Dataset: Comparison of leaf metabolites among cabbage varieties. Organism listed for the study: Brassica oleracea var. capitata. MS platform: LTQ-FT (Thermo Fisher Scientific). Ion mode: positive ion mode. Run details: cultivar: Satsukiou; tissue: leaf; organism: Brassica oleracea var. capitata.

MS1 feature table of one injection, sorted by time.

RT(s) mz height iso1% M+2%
8 1080.222 9.3e3 - -
9 309.007 1.2e4 - -
9 1104.679 4.7e3 - -
16 307.989 1.6e4 - -
16 818.436 5.1e3 - -
19 235.176 2.9e4 - -
19 1495.796 1.3e4 - -
19 265.949 9.3e3 - -
19 377.036 3.9e3 - -
21 834.393 5.0e3 - -
21 223.462 4.9e3 - -
24 819.399 6.0e3 - -
24 1220.567 5.1e3 - -
25 307.989 1.3e4 - -
25 570.827 1.0e4 - -
25 1280.561 4.4e3 - -
25 641.244 3.9e3 - -
28 1123.720 1.7e4 - -
34 822.412 5.2e3 - -
36 1119.651 3.8e3 - -
42 810.840 4.7e4 - -
42 812.422 3.6e4 - -
42 834.912 3.0e4 52 -
42 811.442 2.7e4 - -
42 309.986 1.8e4 - -
42 269.948 1.8e4 - -
42 810.477 1.3e4 - -
42 379.038 1.2e4 - -
42 812.925 1.1e4 - -
42 818.375 1.0e4 - -
42 642.275 1.0e4 - -
42 811.943 9.0e3 - -
42 1114.524 8.8e3 - -
42 640.288 8.7e3 - -
42 1336.877 8.2e3 - -
43 309.001 8.1e3 - -
43 378.025 6.4e3 - -
43 223.459 5.4e3 - -
43 267.945 5.0e3 - -
45 1103.641 6.2e3 - -
45 1220.573 4.5e3 - -
46 235.178 2.2e4 - -
46 611.267 6.4e3 53 -
48 1360.767 4.5e4 - -
48 312.998 4.5e4 - -
48 380.032 4.1e4 - -
48 834.411 3.3e4 - -
48 541.282 3.1e4 - -
48 308.007 2.9e4 - -
48 311.999 2.5e4 - -
48 307.989 2.3e4 - -
48 309.986 2.1e4 - -
48 570.327 1.9e4 - -
48 608.275 1.6e4 - -
48 308.977 1.0e4 - -
48 818.399 1.0e4 - -
48 810.303 9.8e3 - -
48 829.893 9.7e3 - -
48 810.286 9.1e3 - -
48 555.309 8.7e3 - -
48 1360.711 6.4e3 - -
48 1102.558 5.8e3 - -
48 625.252 5.5e3 - -
48 311.982 5.0e3 - -
51 312.991 4.1e3 - -
52 1141.661 5.5e3 - -
52 310.008 3.6e3 - -
55 236.184 2.4e4 - -
61 310.998 6.7e3 - -
65 269.948 7.1e3 - -
66 1125.726 4.5e3 - -
72 1123.719 1.8e4 69 -
72 609.219 6.4e3 - -
72 821.892 4.5e3 - -
72 609.208 3.7e3 - -
73 1115.056 3.8e4 40 -
73 312.998 3.7e4 - -
73 1360.764 3.7e4 149 -
73 1101.633 2.7e4 57 -
73 834.410 2.5e4 108 -
73 612.290 2.3e4 - -
73 1115.557 2.2e4 68 -
73 641.271 2.1e4 44 -
73 269.948 2.0e4 - -
73 609.230 1.9e4 - -
73 309.986 1.8e4 - -
73 1104.709 1.8e4 - -
73 313.992 1.5e4 - -
73 570.325 1.4e4 86 -
73 1120.731 1.4e4 - -
73 579.271 1.2e4 - -
73 640.287 1.2e4 - -
73 1080.555 1.1e4 100 -
73 829.390 1.0e4 - -
73 1495.804 9.8e3 - -
73 1218.520 8.7e3 - -
73 312.001 7.9e3 - -
73 1217.468 5.7e3 104 -
73 235.186 5.6e3 - -
73 1217.605 5.1e3 - -
73 1114.522 5.1e3 - -
73 984.314 4.2e3 - -
75 265.954 4.3e4 - -
75 308.977 9.2e3 - -
75 1126.546 4.6e3 - -
76 811.401 4.5e4 51 -
76 235.176 2.9e4 - -
76 311.992 2.1e4 - -
76 311.988 1.5e4 - -
76 265.951 1.2e4 - -
76 308.997 9.7e3 - -
76 818.897 8.5e3 - -
76 265.949 7.5e3 - -
76 818.369 6.9e3 152 -
76 609.325 3.6e3 - -
76 380.026 3.5e3 - -
80 1102.619 7.1e3 - -
80 810.331 3.5e3 - -
82 1126.046 5.9e3 - -
84 313.992 4.3e3 - -
85 829.892 6.0e3 - -
87 378.037 4.5e4 - -
89 311.001 4.6e4 - -
89 309.986 5.8e3 - -
90 822.411 6.9e3 - -
90 611.268 3.4e3 - -
98 236.184 2.6e4 - -
100 235.183 2.5e4 - -
100 810.340 2.0e4 41 -
100 312.000 1.0e4 15 -
100 609.220 6.2e3 - -
100 1115.021 5.0e3 - -
100 1125.726 4.8e3 - -
100 1123.795 3.6e3 61 -
103 1360.762 3.8e4 152 -
103 609.238 3.7e4 - -
103 641.271 3.0e4 - -
103 311.992 2.9e4 - -
103 1114.554 2.7e4 140 -
103 1362.267 2.7e4 - -
103 310.003 2.4e4 - -
103 610.306 2.1e4 - -
103 834.911 2.0e4 - -
103 1102.636 1.6e4 - -
103 818.397 1.5e4 102 -
103 1102.772 1.3e4 - -
103 1362.765 1.3e4 - -
103 1495.803 1.2e4 - -
103 1336.875 1.1e4 - -
103 534.937 1.0e4 - -
103 1124.542 1.0e4 - -
103 818.367 9.8e3 - -
103 1369.259 8.8e3 - -
103 1220.564 6.3e3 - -
103 1101.558 6.0e3 - -
103 1123.051 5.3e3 - -
103 540.957 5.2e3 - -
103 821.390 4.7e3 - -
104 307.989 1.4e4 - -
104 236.182 1.1e4 - -
104 1116.058 9.5e3 - -
104 267.945 6.4e3 - -
106 309.986 1.0e4 - -
106 236.180 6.9e3 - -
106 308.977 6.6e3 - -
106 236.177 4.5e3 - -
106 306.980 3.5e3 - -
107 265.954 2.5e4 - -
113 1123.718 1.6e4 - -
113 377.041 1.1e4 - -
113 311.999 9.0e3 - -
113 307.989 8.5e3 - -
115 380.032 2.3e4 - -
115 1126.048 5.6e3 104 -
116 1101.631 1.9e4 - -
116 570.326 1.6e4 57 -
116 1080.890 1.5e4 - -
116 541.280 1.3e4 - -
116 611.262 9.8e3 - -
116 611.300 7.5e3 - -
116 610.241 6.4e3 - -
116 1118.645 6.0e3 - -
116 818.872 5.4e3 - -
116 223.456 5.1e3 - -
116 811.941 5.1e3 - -
119 265.954 4.4e4 - -
119 308.004 4.3e4 - -
119 377.041 1.1e4 - -
119 1081.224 9.8e3 - -
119 821.391 3.7e3 - -
119 810.824 3.5e3 - -
121 1217.481 3.6e3 - -
124 1102.619 6.4e3 - -
125 236.184 3.3e4 - -
130 376.039 4.7e4 - -
134 819.918 4.2e3 - -
134 1279.556 3.6e3 - -
138 1124.535 3.5e3 - -
140 307.989 8.6e3 - -
140 378.040 6.5e3 - -
